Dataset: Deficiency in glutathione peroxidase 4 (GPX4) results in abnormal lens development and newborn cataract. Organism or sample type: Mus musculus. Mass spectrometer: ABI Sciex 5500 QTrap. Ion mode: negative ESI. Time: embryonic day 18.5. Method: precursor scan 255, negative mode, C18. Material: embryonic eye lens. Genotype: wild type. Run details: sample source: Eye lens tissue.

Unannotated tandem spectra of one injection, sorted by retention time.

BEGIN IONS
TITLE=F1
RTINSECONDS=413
302.12 12
313.69 100
325.91 21
344.00 5
359.24 42
382.86 22
399.00 21
404.13 14
409.60 9
418.88 17
457.67 6
467.71 20
470.12 5
480.64 6
485.50 16
493.71 4
499.73 21
513.00 10
531.50 7
540.93 31
550.71 30
589.00 10
613.40 7
661.60 15
667.40 15
679.71 4
END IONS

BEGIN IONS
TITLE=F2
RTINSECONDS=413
301.32 15
313.64 52
323.05 18
327.00 21
358.80 100
363.27 18
380.67 21
391.18 22
399.50 5
405.12 18
414.80 5
452.00 11
459.00 25
475.00 12
479.71 4
485.43 14
491.20 5
499.86 34
512.71 33
536.40 59
545.00 5
551.80 14
561.58 42
569.20 14
729.00 25
767.75 11
864.20 11
948.00 11
END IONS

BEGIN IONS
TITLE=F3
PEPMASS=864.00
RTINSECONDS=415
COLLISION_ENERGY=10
303.24 69
304.25 29
312.07 28
316.99 44
318.77 35
320.00 31
338.90 57
350.03 40
357.01 42
359.05 60
365.03 28
476.00 35
481.76 46
491.00 47
516.24 72
526.09 38
530.07 33
551.90 44
567.85 26
591.85 36
659.90 42
679.90 49
689.85 38
763.85 51
783.77 46
803.86 29
863.88 100
864.35 33
END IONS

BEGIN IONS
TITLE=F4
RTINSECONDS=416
314.21 32
325.64 100
345.40 12
359.00 76
371.75 26
384.20 8
389.40 12
402.07 60
408.29 12
416.83 44
428.40 14
433.54 44
448.00 44
458.00 20
483.50 50
490.71 44
499.39 46
511.31 28
541.41 94
584.00 24
600.00 24
663.83 20
666.82 8
674.50 24
696.75 16
763.50 4
END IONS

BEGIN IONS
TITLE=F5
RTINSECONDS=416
301.35 21
313.36 67
325.07 100
340.42 36
358.71 33
371.82 64
388.00 18
421.50 6
457.00 76
467.00 36
473.71 4
482.00 6
485.00 6
495.50 6
499.82 25
513.29 4
527.71 21
539.42 13
546.90 25
552.11 10
558.71 4
563.86 18
597.60 9
613.36 7
654.18 15
750.40 9
824.00 27
886.00 6
END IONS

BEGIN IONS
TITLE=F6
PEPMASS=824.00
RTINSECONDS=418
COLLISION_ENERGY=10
303.24 100
304.21 19
380.96 13
381.93 13
382.90 15
416.95 16
442.90 39
448.50 26
448.98 16
473.06 37
510.85 19
559.90 26
564.24 26
565.05 19
643.96 20
655.87 14
659.95 15
663.93 28
681.42 17
703.92 17
723.78 22
743.91 19
763.85 24
775.95 19
780.22 17
783.81 25
823.84 71
824.26 49
END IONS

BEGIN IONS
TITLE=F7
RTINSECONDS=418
302.69 22
313.19 69
325.36 71
335.00 40
359.40 35
367.71 4
374.57 32
384.64 7
400.00 32
404.17 4
410.12 9
419.13 100
427.64 7
443.18 18
451.18 18
456.65 47
471.85 7
485.29 28
499.09 43
540.00 29
552.25 22
570.60 9
600.00 18
664.60 24
END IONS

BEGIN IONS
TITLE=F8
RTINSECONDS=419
301.85 14
313.37 51
323.00 19
327.36 13
355.67 18
359.00 13
371.00 51
388.00 22
399.91 47
403.85 100
417.09 49
430.33 39
457.00 39
484.56 22
499.16 68
513.28 34
520.30 30
532.00 10
539.78 9
555.00 27
580.00 16
589.60 8
599.00 27
709.40 8
719.00 10
727.67 10
735.40 8
750.40 8
END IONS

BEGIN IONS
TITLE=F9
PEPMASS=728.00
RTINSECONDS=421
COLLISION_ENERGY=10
221.04 9
303.23 100
304.30 29
305.15 13
330.09 16
340.95 7
387.15 8
390.92 15
409.30 11
410.91 7
420.02 10
420.98 9
452.86 9
479.94 8
504.04 11
523.86 8
543.90 18
563.97 10
565.92 13
607.88 19
621.00 13
621.90 13
627.91 7
642.03 8
667.93 7
707.94 11
727.89 50
728.36 17
END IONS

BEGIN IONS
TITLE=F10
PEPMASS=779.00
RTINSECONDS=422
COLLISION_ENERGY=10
301.12 44
303.25 97
304.27 49
363.02 46
398.87 34
408.99 42
430.93 40
434.94 41
448.96 45
462.85 43
494.91 53
506.92 34
514.91 31
516.92 31
534.93 36
552.90 46
554.95 57
570.93 78
574.88 43
594.89 51
610.99 44
614.86 32
658.90 57
672.85 35
678.86 54
758.90 38
778.81 100
779.30 43
END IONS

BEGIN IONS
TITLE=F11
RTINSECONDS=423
302.47 14
313.42 16
325.35 100
358.86 21
368.50 5
371.36 6
378.00 10
385.14 16
389.86 14
400.04 61
412.14 22
419.00 27
428.46 18
448.29 4
457.24 9
482.00 5
488.80 5
515.00 31
531.89 9
539.20 51
573.29 8
581.56 47
632.00 13
643.67 18
657.00 27
746.40 8
824.00 16
END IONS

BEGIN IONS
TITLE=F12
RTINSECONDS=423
302.60 21
313.70 43
320.30 26
325.74 100
349.20 21
358.73 34
371.84 79
386.00 50
400.09 14
404.80 14
418.64 53
437.86 69
448.86 21
456.80 34
463.40 21
469.33 24
480.33 14
485.57 48
500.00 10
532.00 26
540.00 52
556.25 14
562.65 45
598.00 41
615.00 31
635.50 52
727.57 17
764.00 47
END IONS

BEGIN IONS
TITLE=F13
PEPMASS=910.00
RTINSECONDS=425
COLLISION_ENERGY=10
303.27 100
303.56 24
304.17 43
337.07 34
339.05 22
346.14 46
348.95 26
360.94 24
364.25 22
426.00 26
461.95 32
490.93 26
495.92 25
516.25 65
540.02 27
545.86 27
564.04 23
643.99 34
685.90 25
723.79 28
749.90 24
765.85 38
789.92 27
805.85 26
849.81 40
864.22 23
869.88 24
910.29 47
END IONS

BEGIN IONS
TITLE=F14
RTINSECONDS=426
314.29 36
320.56 38
326.65 80
342.07 34
373.89 21
383.09 30
399.54 30
403.88 20
422.00 7
428.50 13
434.86 18
446.11 100
458.00 21
466.82 16
485.40 10
499.29 10
542.14 66
555.20 33
582.00 48
794.00 13
805.00 7
END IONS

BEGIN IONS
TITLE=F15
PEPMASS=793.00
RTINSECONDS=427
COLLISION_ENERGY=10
303.19 34
383.01 40
402.90 39
404.90 36
440.90 41
448.99 44
484.92 28
494.94 37
516.90 28
526.94 46
546.91 34
548.94 35
564.95 31
567.02 53
568.86 34
586.93 28
588.97 35
592.93 38
608.86 42
612.91 47
626.85 41
628.90 37
652.84 28
712.96 52
732.82 39
752.86 44
792.85 100
793.26 45
END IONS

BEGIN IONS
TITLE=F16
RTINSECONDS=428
314.13 21
322.94 67
327.25 19
358.93 60
377.67 27
387.25 15
400.00 19
410.50 4
419.25 19
423.33 15
434.29 38
437.53 31
446.36 10
466.00 15
485.38 100
500.71 12
514.43 42
531.17 29
554.64 33
640.75 21
END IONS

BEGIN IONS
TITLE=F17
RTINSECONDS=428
302.36 9
315.35 24
324.00 26
326.71 100
338.85 17
342.00 7
358.51 45
378.75 28
387.29 5
401.92 31
410.60 31
418.88 10
425.00 31
449.59 86
461.00 26
472.71 5
481.18 28
499.29 5
512.20 7
515.89 22
530.55 26
560.00 33
576.88 24
623.88 10
END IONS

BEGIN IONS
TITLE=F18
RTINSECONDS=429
301.71 7
314.62 36
320.50 50
327.29 14
338.50 10
343.10 38
358.28 88
372.60 43
390.50 10
399.00 100
405.24 31
468.50 5
480.00 10
485.00 7
499.78 50
513.64 12
524.60 14
540.00 33
551.17 21
623.00 21
682.50 57
708.71 7
751.67 17
END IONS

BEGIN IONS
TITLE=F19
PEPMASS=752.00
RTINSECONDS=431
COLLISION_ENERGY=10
183.11 6
303.23 100
303.70 8
304.19 28
337.00 5
377.00 7
398.06 7
415.74 5
418.94 5
433.97 8
447.92 6
466.05 7
472.98 8
507.85 12
528.01 10
539.96 7
541.86 6
547.92 7
583.90 6
585.91 6
631.87 9
651.95 6
671.89 11
691.85 12
711.85 9
731.94 6
751.86 31
752.23 11
END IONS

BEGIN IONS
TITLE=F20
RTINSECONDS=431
301.25 13
326.88 100
342.25 20
345.38 13
350.25 13
359.06 68
371.57 33
374.58 17
385.00 45
399.71 10
405.00 62
411.80 7
418.68 18
427.20 27
431.00 15
447.33 23
457.40 40
467.00 7
472.43 17
485.80 20
500.80 7
513.00 13
540.09 92
596.75 33
615.89 12
695.50 7
734.75 13
871.00 15
END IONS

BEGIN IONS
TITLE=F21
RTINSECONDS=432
301.57 7
314.37 11
318.85 4
327.14 100
339.36 4
358.75 7
373.79 22
383.00 14
386.75 15
399.00 8
419.18 7
447.12 20
470.55 17
485.12 9
499.62 30
504.17 7
512.60 8
536.00 6
559.50 27
568.25 11
614.15 4
631.00 13
664.42 6
670.67 4
675.33 4
685.33 10
723.00 11
736.15 4
END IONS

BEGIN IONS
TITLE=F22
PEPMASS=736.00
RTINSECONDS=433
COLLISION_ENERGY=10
280.38 17
282.25 4
298.25 100
298.95 12
299.24 10
300.34 61
303.30 38
304.35 12
311.94 10
316.04 7
319.04 7
329.20 8
343.09 9
359.01 5
379.00 6
414.90 8
417.85 4
418.90 5
419.86 6
439.91 4
521.97 7
547.90 10
570.11 5
591.86 6
595.93 8
635.90 10
716.00 6
735.88 15
END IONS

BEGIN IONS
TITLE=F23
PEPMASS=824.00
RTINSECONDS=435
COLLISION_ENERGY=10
303.19 79
325.90 29
343.23 35
359.10 47
372.98 35
394.84 47
409.93 50
418.87 35
437.92 47
441.05 62
444.01 32
511.87 41
512.92 47
515.96 38
539.87 41
559.90 44
569.86 71
599.87 47
600.15 44
613.85 53
615.85 79
645.87 41
663.97 53
763.86 50
783.82 41
805.83 41
823.82 38
824.17 100
END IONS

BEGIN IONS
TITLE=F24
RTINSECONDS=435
302.67 16
314.72 59
327.22 100
342.67 16
358.76 67
369.00 18
381.84 51
397.00 16
400.20 16
406.82 27
422.15 39
428.50 8
434.50 4
456.75 16
486.56 12
491.40 12
500.60 63
511.18 55
531.80 16
541.40 29
579.00 35
584.60 12
614.25 16
628.75 16
735.33 27
END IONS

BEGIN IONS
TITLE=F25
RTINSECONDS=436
314.24 21
322.43 45
327.29 45
334.71 4
342.86 21
354.32 85
358.95 19
373.20 18
377.60 24
381.50 10
399.83 16
405.00 6
408.00 6
415.67 43
425.00 22
441.76 100
458.50 9
468.00 12
484.82 36
500.22 48
538.40 22
544.33 21
583.18 15
593.64 15
606.57 13
628.00 13
734.18 15
842.80 6
END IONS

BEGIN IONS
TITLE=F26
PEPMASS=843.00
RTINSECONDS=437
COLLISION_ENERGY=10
303.25 57
303.58 38
322.96 33
365.10 67
378.88 51
406.99 43
431.05 62
432.95 43
434.99 43
444.95 33
454.95 46
466.90 36
470.92 36
478.87 38
484.92 71
498.91 35
510.85 43
518.93 33
578.89 62
598.94 62
616.85 38
618.90 57
672.80 43
682.90 52
702.95 78
782.89 38
842.82 59
843.13 100
END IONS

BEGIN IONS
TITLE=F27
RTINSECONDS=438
327.20 76
337.75 20
354.71 22
359.04 54
373.50 10
380.86 29
386.00 29
396.00 20
403.80 100
418.68 78
424.25 29
426.60 10
444.25 61
470.00 29
500.57 24
539.20 10
546.25 27
574.68 61
595.12 44
603.00 10
722.50 32
732.00 22
823.00 10
END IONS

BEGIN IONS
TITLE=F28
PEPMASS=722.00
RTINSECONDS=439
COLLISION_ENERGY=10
341.00 24
363.96 26
370.00 37
371.05 22
373.95 23
384.85 40
404.94 34
424.90 43
448.92 26
461.05 26
487.92 26
510.07 29
516.03 23
521.94 32
531.88 24
533.90 57
537.93 45
557.90 30
561.99 43
593.90 30
621.85 35
641.87 27
642.37 29
661.90 51
681.90 63
701.88 77
721.88 100
722.21 51
END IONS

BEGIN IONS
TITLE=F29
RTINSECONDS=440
320.27 82
326.76 14
338.40 12
355.25 16
359.00 100
378.64 20
389.12 33
399.53 22
406.00 27
418.29 6
453.76 14
462.40 14
469.40 12
526.57 20
531.50 8
559.75 22
604.75 43
END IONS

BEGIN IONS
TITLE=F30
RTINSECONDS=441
314.11 25
319.83 32
327.07 100
339.18 36
344.45 29
372.86 61
379.40 79
418.82 71
442.40 43
446.91 29
473.83 46
484.60 21
509.18 36
515.50 14
549.40 54
576.50 7
648.75 29
717.80 86
788.29 11
END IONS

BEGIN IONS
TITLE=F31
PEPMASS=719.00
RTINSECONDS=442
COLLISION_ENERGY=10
366.99 16
400.96 22
431.02 18
434.95 28
450.97 17
454.97 32
456.93 19
464.94 17
470.91 25
472.93 17
490.94 29
492.94 20
494.90 26
514.87 37
530.92 16
534.88 33
550.89 17
554.91 27
574.90 16
578.87 19
596.85 18
598.89 18
612.90 22
638.86 23
658.88 24
678.86 39
698.89 39
718.88 100
END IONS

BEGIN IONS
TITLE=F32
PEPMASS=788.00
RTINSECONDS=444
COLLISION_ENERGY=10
298.95 23
335.13 26
359.05 28
371.10 49
382.91 34
390.98 40
392.97 26
410.84 28
417.84 28
424.99 72
430.99 32
435.91 34
462.88 68
470.90 55
480.03 32
494.95 53
508.95 34
517.89 43
535.04 38
543.90 57
567.96 38
625.90 40
643.85 68
663.84 34
687.95 100
727.85 45
767.82 58
787.87 72
END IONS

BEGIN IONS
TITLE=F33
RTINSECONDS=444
301.40 11
314.29 5
322.69 37
342.32 91
373.06 19
389.00 21
393.36 25
399.00 100
424.00 21
446.43 18
473.57 39
531.42 16
554.00 21
573.00 14
604.64 9
634.29 5
END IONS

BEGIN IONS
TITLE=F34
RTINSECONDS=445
302.00 20
314.36 12
340.17 35
353.00 40
358.78 100
383.00 20
404.67 12
407.60 22
446.20 10
456.00 25
476.88 67
486.00 40
488.00 15
500.00 22
509.12 35
531.62 85
541.58 60
557.36 12
662.00 10
683.64 12
END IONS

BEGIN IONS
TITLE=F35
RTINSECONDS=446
303.00 38
315.47 69
318.75 28
322.66 41
327.64 16
339.25 100
351.50 28
358.71 19
373.50 19
380.60 38
386.50 31
395.50 6
429.29 41
446.50 31
458.80 12
469.60 22
512.71 9
531.95 53
540.25 25
590.00 12
598.00 19
601.60 19
661.50 6
770.40 19
END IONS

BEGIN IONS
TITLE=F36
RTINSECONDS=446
304.69 46
320.00 13
327.86 22
339.75 22
342.10 6
359.06 100
362.00 4
383.50 31
390.00 9
399.06 27
417.25 25
434.12 16
447.67 16
481.00 9
523.25 9
536.25 9
559.85 42
603.00 13
620.25 27
END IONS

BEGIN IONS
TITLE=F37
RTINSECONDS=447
301.28 27
319.50 35
339.57 17
406.85 8
419.06 100
430.00 20
432.69 8
439.00 15
443.36 23
463.47 37
470.50 3
498.00 20
531.64 8
END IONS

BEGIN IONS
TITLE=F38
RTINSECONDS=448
314.67 37
322.21 100
332.40 14
354.50 28
358.55 35
372.60 47
378.50 5
382.50 16
388.71 51
396.07 95
414.00 9
419.00 16
422.00 19
428.29 7
447.00 37
456.00 35
470.00 28
499.18 23
532.58 21
540.64 12
573.80 19
596.76 16
END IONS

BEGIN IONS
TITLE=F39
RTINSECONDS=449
301.29 41
317.00 57
322.34 73
327.29 41
340.52 84
359.10 41
365.25 27
378.86 30
393.50 30
399.29 16
410.00 11
418.95 100
427.00 81
436.71 8
462.00 27
499.89 51
511.85 54
533.38 38
540.25 22
696.75 41
END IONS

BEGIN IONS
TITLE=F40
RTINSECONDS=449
301.11 100
327.12 20
338.80 33
355.44 13
358.81 50
379.31 93
446.90 100
464.43 33
469.64 17
485.40 20
524.29 10
532.21 60
555.00 70
666.00 50
END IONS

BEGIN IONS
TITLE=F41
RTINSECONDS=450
301.69 20
318.50 6
334.00 6
338.50 6
350.80 14
358.71 39
374.56 15
378.66 24
391.31 20
405.57 100
418.43 14
424.60 8
469.60 38
490.57 48
519.00 11
533.00 51
537.50 6
578.50 11
597.40 8
613.60 10
END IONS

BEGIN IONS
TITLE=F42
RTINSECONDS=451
304.43 14
323.67 12
327.03 100
339.60 38
358.95 18
362.50 22
373.20 5
384.54 51
398.57 60
406.43 14
418.64 21
424.88 82
470.40 10
501.33 38
505.50 7
513.83 14
618.31 19
712.00 5
END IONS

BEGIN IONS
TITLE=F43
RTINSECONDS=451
301.61 100
320.17 29
327.16 27
351.35 56
358.88 69
371.00 6
384.00 17
395.88 69
404.67 23
422.00 13
430.76 10
436.29 9
446.00 6
503.18 36
512.00 56
531.71 9
538.75 11
580.80 27
657.18 29
END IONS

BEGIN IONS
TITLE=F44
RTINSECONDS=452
301.64 8
315.71 9
321.60 23
327.06 18
341.45 91
358.85 100
373.50 21
378.78 39
387.10 24
390.00 12
394.15 8
398.60 9
418.71 18
435.40 48
456.85 8
469.71 5
491.64 8
573.00 50
616.00 27
643.64 8
770.50 11
END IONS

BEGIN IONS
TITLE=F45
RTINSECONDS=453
301.25 36
315.00 40
322.50 18
327.35 20
342.00 13
351.60 9
359.10 100
367.46 10
373.18 11
385.87 31
396.75 30
403.18 11
414.82 11
419.57 11
471.13 12
489.20 4
514.17 10
532.20 18
582.85 5
600.00 20
613.00 10
676.00 10
END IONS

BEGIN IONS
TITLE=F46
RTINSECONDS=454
301.05 61
319.50 4
335.36 10
339.67 29
351.13 86
359.09 100
362.20 10
373.00 8
393.11 14
400.40 33
405.43 22
430.00 8
435.71 12
442.60 24
446.50 8
469.60 45
491.88 12
511.14 24
541.18 20
617.40 12
717.50 49
945.88 55
END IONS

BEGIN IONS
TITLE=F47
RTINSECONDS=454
301.03 100
323.16 19
352.19 44
358.73 12
381.56 19
400.82 15
412.00 6
419.00 18
427.33 10
435.69 19
449.29 4
486.00 11
511.34 43
534.00 9
541.88 4
END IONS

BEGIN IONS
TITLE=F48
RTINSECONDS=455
301.24 100
320.25 10
327.40 6
334.85 5
351.34 70
358.77 22
366.40 6
378.95 53
393.14 15
405.50 7
427.00 4
435.42 15
447.75 12
511.90 32
555.67 26
581.80 10
614.60 18
662.00 4
668.60 15
848.50 6
933.80 4
946.36 5
END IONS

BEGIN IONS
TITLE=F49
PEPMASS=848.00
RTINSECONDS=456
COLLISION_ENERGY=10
345.02 100
361.88 43
391.87 52
397.02 53
460.80 40
483.89 88
487.80 50
519.90 40
537.87 42
551.85 40
559.88 38
563.90 45
567.99 50
619.80 52
621.88 72
623.90 48
645.90 50
659.89 38
667.91 55
683.87 58
701.85 63
707.91 38
767.84 43
787.79 55
807.85 43
827.72 42
847.88 72
848.23 48
END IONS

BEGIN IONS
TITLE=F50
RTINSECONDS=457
301.21 100
313.00 3
322.75 5
339.25 5
351.50 4
374.00 4
384.87 3
418.91 5
427.74 8
433.40 5
448.00 8
487.64 5
498.33 4
511.42 43
580.90 3
587.80 4
614.30 7
767.67 11
930.61 4
946.41 4
END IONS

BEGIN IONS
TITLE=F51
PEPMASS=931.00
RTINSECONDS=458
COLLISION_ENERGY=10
255.14 38
323.14 36
343.05 48
371.05 60
381.00 40
400.90 44
402.91 36
432.88 66
437.16 50
539.00 38
552.80 48
560.86 38
562.92 74
586.89 80
596.96 56
598.84 80
606.82 38
622.89 40
653.06 44
654.28 100
655.23 36
682.84 44
686.95 42
722.84 42
770.90 52
790.82 52
822.75 42
830.80 42
END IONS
